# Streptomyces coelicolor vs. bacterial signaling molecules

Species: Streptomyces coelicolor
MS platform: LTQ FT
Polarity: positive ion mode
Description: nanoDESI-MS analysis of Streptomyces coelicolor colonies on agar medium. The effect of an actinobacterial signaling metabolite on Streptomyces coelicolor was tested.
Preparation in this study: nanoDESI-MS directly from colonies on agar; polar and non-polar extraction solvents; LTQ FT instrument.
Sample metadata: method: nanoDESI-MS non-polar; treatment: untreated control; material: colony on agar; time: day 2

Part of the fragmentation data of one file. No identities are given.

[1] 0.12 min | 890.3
383.2 [54]
384.2 [9]
604.3 [2]
627.3 [100]
628.3 [32]
629.3 [3]
661.4 [8]
662.4 [2]
827.3 [2]
871.5 [23]
872.5 [16]
873.2 [10]

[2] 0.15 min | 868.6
338.4 [100]
475.0 [14]
571.1 [5]
582.2 [3]
656.3 [3]
718.6 [2]
724.5 [2]
733.4 [2]
736.4 [5]
747.7 [5]
753.4 [8]
809.8 [3]
849.4 [32]
850.4 [29]
851.2 [15]

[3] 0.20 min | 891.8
383.3 [32]
384.3 [21]
553.5 [72]
627.3 [39]
628.4 [100]
629.3 [28]
630.4 [10]
809.4 [11]
846.5 [5]
847.5 [3]
866.4 [3]
872.4 [35]
873.5 [13]
874.4 [20]
876.0 [6]

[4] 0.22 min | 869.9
321.4 [3]
338.2 [100]
339.3 [23]
419.2 [6]
475.2 [22]
850.5 [5]
851.4 [11]
852.5 [10]

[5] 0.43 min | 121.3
73.8 [86]
74.9 [40]
79.0 [3]
90.9 [9]
92.9 [100]
94.0 [13]
101.9 [92]
102.9 [88]
104.0 [5]

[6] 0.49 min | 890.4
383.2 [58]
384.2 [7]
627.3 [100]
628.3 [22]
661.4 [7]
845.6 [2]
871.4 [12]
872.5 [15]
873.4 [8]

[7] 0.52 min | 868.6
338.3 [100]
474.9 [3]
803.9 [2]
849.4 [8]
850.2 [10]
851.5 [16]

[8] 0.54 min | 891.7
383.2 [27]
384.3 [13]
553.5 [100]
594.5 [2]
627.3 [21]
628.4 [57]
629.4 [9]
662.4 [4]
761.5 [2]
775.5 [3]
792.2 [4]
872.3 [25]
873.5 [14]
874.3 [19]

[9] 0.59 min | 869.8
338.3 [100]
339.3 [10]
419.2 [3]
475.1 [16]
476.0 [2]
832.5 [4]
852.4 [6]

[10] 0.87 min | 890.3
383.2 [57]
384.3 [12]
627.4 [100]
628.4 [40]
661.3 [10]
871.4 [8]
872.0 [3]
872.6 [14]
873.4 [9]

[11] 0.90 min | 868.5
338.4 [100]
473.3 [10]
475.1 [4]
679.9 [3]
770.6 [3]
810.4 [4]
849.3 [28]
850.4 [23]
851.4 [11]
855.8 [4]

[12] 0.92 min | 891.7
383.3 [24]
384.3 [19]
553.5 [100]
627.3 [17]
628.3 [97]
629.5 [10]
662.4 [3]
773.1 [3]
872.4 [30]
873.3 [28]
874.3 [39]
